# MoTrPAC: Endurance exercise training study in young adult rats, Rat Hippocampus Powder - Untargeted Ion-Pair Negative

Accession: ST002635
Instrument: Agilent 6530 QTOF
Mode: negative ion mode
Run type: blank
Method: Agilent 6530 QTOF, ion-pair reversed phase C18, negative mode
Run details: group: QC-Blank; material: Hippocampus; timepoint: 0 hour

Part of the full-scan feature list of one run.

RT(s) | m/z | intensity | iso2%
14 | 59.015 | 4.2e3 | -
16 | 310.202 | 3.1e3 | -
56 | 116.929 | 3.4e3 | -
61 | 984.981 | 3.0e3 | -
62 | 141.013 | 3.0e4 | -
62 | 865.003 | 1.8e4 | -
62 | 955.001 | 1.6e4 | -
62 | 1037.002 | 1.5e4 | -
62 | 579.045 | 6.5e3 | -
62 | 1136.974 | 6.5e3 | -
62 | 882.006 | 5.9e3 | -
62 | 1100.968 | 5.8e3 | -
62 | 1182.970 | 5.6e3 | -
62 | 455.000 | 4.6e3 | -
62 | 1080.997 | 4.3e3 | -
62 | 893.032 | 4.1e3 | -
62 | 1174.986 | 3.7e3 | -
62 | 1060.983 | 3.1e3 | -
62 | 415.045 | 2.5e3 | -
62 | 647.030 | 2.4e3 | -
62 | 812.985 | 2.3e3 | -
62 | 794.912 | 2.2e3 | -
63 | 715.016 | 3.8e5 | 6
63 | 797.016 | 3.4e5 | 8
63 | 633.016 | 3.2e5 | 5
63 | 879.017 | 3.0e5 | 8
63 | 961.017 | 2.7e5 | 10
63 | 551.015 | 2.4e5 | 4
63 | 1043.017 | 2.1e5 | 11
63 | 1125.017 | 1.6e5 | 13
63 | 469.015 | 1.2e5 | 3
63 | 387.014 | 7.1e4 | 3
63 | 305.014 | 3.3e4 | -
63 | 1084.017 | 1.8e4 | -
63 | 947.005 | 1.6e4 | 34
63 | 781.043 | 1.5e4 | -
63 | 699.043 | 1.5e4 | -
63 | 945.043 | 1.4e4 | -
63 | 1027.043 | 1.4e4 | -
63 | 1111.005 | 1.4e4 | 46
